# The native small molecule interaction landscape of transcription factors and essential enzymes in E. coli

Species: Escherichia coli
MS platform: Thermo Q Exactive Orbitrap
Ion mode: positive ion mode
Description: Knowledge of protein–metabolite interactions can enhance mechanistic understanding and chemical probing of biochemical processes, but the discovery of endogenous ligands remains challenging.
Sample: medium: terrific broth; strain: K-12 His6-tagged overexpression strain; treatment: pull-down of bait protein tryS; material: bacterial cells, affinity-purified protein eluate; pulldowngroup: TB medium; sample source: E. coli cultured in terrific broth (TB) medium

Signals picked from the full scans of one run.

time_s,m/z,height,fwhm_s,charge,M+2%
151,203.242,6.5e4,14,-,-
151,200.980,6.4e4,22,-,-
151,261.883,4.0e4,22,-,-
151,252.927,3.6e4,13,-,-
154,196.070,6.1e4,73,-,-
156,116.107,3.1e4,10,-,-
157,319.189,5.6e4,35,-,-
157,195.066,4.1e4,15,-,-
157,204.247,3.1e4,13,-,-
157,121.130,3.0e4,18,-,-
160,111.092,3.6e4,17,-,-
160,704.799,2.5e4,8,-,-
161,146.153,4.6e4,45,-,-
163,403.981,4.2e4,19,-,-
166,298.017,7.0e4,50,-,-
166,338.009,4.8e4,19,-,-
168,603.952,6.2e4,62,-,-
170,176.057,6.0e4,53,-,-
170,117.959,5.6e4,95,-,-
170,302.228,5.5e4,14,-,-
172,121.130,3.3e4,12,-,-
173,201.069,5.0e4,17,-,-
173,233.043,4.1e4,22,-,-
174,303.103,5.5e4,44,-,-
174,202.083,2.7e4,10,-,-
175,1391.373,4.8e4,33,-,-
175,217.084,4.1e4,24,-,-
177,329.246,4.2e4,15,-,-
177,317.218,3.9e4,10,-,-
178,134.117,4.8e4,14,-,-
179,322.171,4.7e4,68,-,-
179,118.092,3.1e4,12,-,-
181,146.153,4.2e4,49,-,-
181,877.818,4.2e4,45,-,-
181,118.259,3.2e4,28,-,-
182,493.407,6.7e4,117,-,-
182,302.004,4.2e4,9,-,-
187,139.988,3.8e4,10,-,-
191,446.845,4.5e4,15,-,-
191,155.920,4.1e4,9,-,-
192,176.057,3.9e4,5,-,-
192,111.092,2.9e4,18,-,-
193,470.150,2.5e4,9,-,-
195,309.168,4.9e4,36,-,-
195,117.986,3.5e4,53,-,-
197,404.179,4.5e4,22,-,-
197,287.065,4.3e4,37,-,-
197,317.218,4.1e4,12,-,-
198,541.978,3.3e4,10,-,-
198,116.107,2.1e4,10,-,-
200,200.980,3.3e4,21,-,-
202,152.070,3.8e4,41,-,-
204,217.084,2.8e4,12,-,-
205,402.295,5.0e4,12,-,-
205,121.130,3.7e4,9,-,-
206,290.883,4.2e4,8,-,-
206,180.101,4.1e4,46,-,-
207,260.063,4.6e4,10,-,-
214,202.216,5.7e4,36,-,-
215,155.117,4.4e4,17,-,-
215,118.020,3.4e4,10,-,-
215,118.225,3.3e4,12,-,-
216,194.117,4.0e4,32,-,-
218,137.115,7.0e4,86,-,-
219,180.101,4.2e4,8,-,-
219,118.259,3.7e4,37,-,-
222,200.219,5.4e4,50,-,-
222,367.148,3.7e4,33,-,-
222,224.257,3.6e4,40,-,-
223,329.244,5.8e4,14,-,-
223,324.169,4.1e4,18,-,-
223,118.094,3.7e4,5,-,-
223,224.881,3.5e4,15,-,-
224,164.143,4.6e4,8,-,-
224,139.987,4.4e4,14,-,-
224,317.218,4.0e4,10,-,-
227,563.960,5.7e4,49,-,-
227,493.407,4.6e4,22,-,-
227,240.221,4.3e4,14,-,-
231,204.251,6.1e4,38,-,-
232,186.911,3.8e4,27,-,-
233,204.246,3.7e4,8,-,-
234,302.228,4.0e4,10,-,-
236,199.073,4.3e4,18,-,-
238,293.172,3.8e4,9,-,-
243,575.111,6.3e4,131,-,-
245,509.140,6.8e4,33,-,-
245,184.888,6.1e4,19,-,-
246,367.148,6.9e4,32,-,-
246,553.129,6.3e4,40,-,-
246,164.929,5.2e4,33,-,-
246,365.147,3.3e4,8,-,-
247,877.818,4.8e4,23,-,-
247,181.131,3.5e4,41,-,-
248,204.246,4.9e4,10,-,-
248,436.014,4.6e4,31,-,-
251,304.096,5.0e4,24,-,-
251,186.911,3.7e4,10,-,-
252,370.043,5.3e4,23,-,-
252,126.127,4.3e4,12,-,-
252,196.070,3.9e4,19,-,-
252,232.087,3.4e4,15,-,-
256,132.138,5.1e4,37,-,-
256,139.988,3.2e4,8,-,-
259,204.251,6.4e4,9,-,-
259,341.996,5.8e4,15,-,-
260,317.218,5.2e4,22,-,-
260,121.130,4.5e4,18,-,-
263,319.167,4.4e4,38,-,-
264,377.178,4.0e4,13,-,-
265,226.904,4.6e4,20,-,-
265,324.169,4.3e4,29,-,-
266,158.986,6.6e4,20,-,-
266,536.234,5.0e4,11,-,-
266,317.210,4.2e4,27,-,-
266,118.225,3.9e4,10,-,-
266,238.247,3.7e4,31,-,-
268,180.101,6.3e4,45,-,-
269,531.148,6.0e4,36,-,-
269,459.111,4.9e4,45,-,-
270,381.190,4.3e4,15,-,-
271,436.014,4.4e4,9,-,-
271,192.052,3.5e4,23,-,-
273,520.291,4.4e4,10,-,-
274,118.150,6.6e4,14,-,-
278,362.194,5.0e4,18,-,-
278,563.960,4.2e4,12,-,-
279,164.929,4.1e4,6,-,-
280,341.995,5.8e4,14,-,-
280,115.964,5.0e4,14,-,-
282,235.145,5.3e4,6,-,-
283,509.140,4.8e4,19,-,-
283,126.127,4.7e4,18,-,-
283,181.100,4.0e4,10,-,-
284,329.246,5.2e4,31,-,-
286,877.818,5.0e4,42,-,-
289,404.179,5.5e4,15,-,-
289,121.130,3.6e4,18,-,-
293,186.911,3.6e4,12,-,-
296,377.178,6.4e4,54,-,-
296,241.230,5.8e4,49,-,-
297,152.070,6.6e4,14,-,-
297,199.216,6.4e4,5,-,-
297,321.168,4.5e4,20,-,-
300,204.251,5.9e4,15,-,-
301,144.138,4.3e4,13,-,-
302,324.169,7.0e4,13,-,-
302,232.087,6.1e4,10,-,-
302,117.986,4.3e4,97,-,-
305,118.259,5.2e4,85,-,-
306,317.218,6.1e4,14,-,-
307,342.197,7.1e4,42,-,-
307,224.257,4.4e4,18,-,-
312,181.131,4.4e4,8,-,-
315,126.127,5.4e4,8,-,-
315,709.184,5.3e4,40,-,-
317,292.180,5.8e4,15,-,-
319,242.284,3.0e4,9,-,-
320,152.070,4.2e4,10,-,-
321,317.218,6.1e4,15,-,-
324,240.221,5.0e4,41,-,-
324,329.246,4.6e4,31,-,-
324,419.118,4.2e4,11,-,-
325,323.181,4.3e4,10,-,-
326,204.251,5.1e4,14,-,-
326,204.246,4.3e4,14,-,-
326,346.446,3.8e4,13,-,-
329,241.230,5.4e4,22,-,-
337,202.216,4.8e4,23,-,-
339,126.127,5.3e4,22,-,-
339,317.209,5.1e4,13,-,-
339,341.996,5.1e4,25,-,-
339,180.101,4.9e4,14,-,-
339,152.070,4.4e4,9,-,-
339,184.888,4.1e4,17,-,-
340,459.111,7.0e4,20,-,-
340,240.221,6.3e4,13,-,-
340,204.250,4.7e4,14,-,-
343,432.017,5.1e4,27,-,-
347,181.131,6.2e4,36,-,-
347,531.147,5.1e4,10,-,-
347,419.118,4.2e4,8,-,-
349,314.279,6.3e4,13,-,-
352,575.112,3.4e4,13,-,-
354,576.226,3.7e4,10,-,-
357,240.221,6.4e4,11,-,-
357,118.020,4.9e4,38,-,-
359,156.078,5.3e4,17,-,-
362,132.138,4.9e4,13,-,-
363,202.216,4.1e4,5,-,-
367,342.197,6.6e4,19,-,-
367,381.190,4.0e4,14,-,-
370,329.246,5.3e4,19,-,-
372,180.101,5.5e4,51,-,-
372,877.817,5.4e4,10,-,-
372,118.225,4.7e4,10,-,-
373,202.216,6.3e4,8,-,-
376,186.221,4.4e4,20,-,-
382,132.138,6.6e4,19,-,-
384,241.230,5.1e4,14,-,-
386,368.151,7.0e4,16,-,-
387,194.117,5.8e4,8,-,-
389,121.130,5.7e4,11,-,-
389,363.183,5.5e4,8,-,-
392,362.132,6.6e4,11,-,-
394,255.219,6.4e4,8,-,-
400,121.130,6.0e4,8,-,-
404,470.327,7.1e4,16,-,-
404,164.143,6.1e4,10,-,-
410,397.110,7.0e4,29,-,-
412,484.326,6.5e4,9,-,-
415,118.260,6.0e4,16,-,-
432,359.134,7.0e4,13,-,-
439,362.133,6.7e4,8,-,-
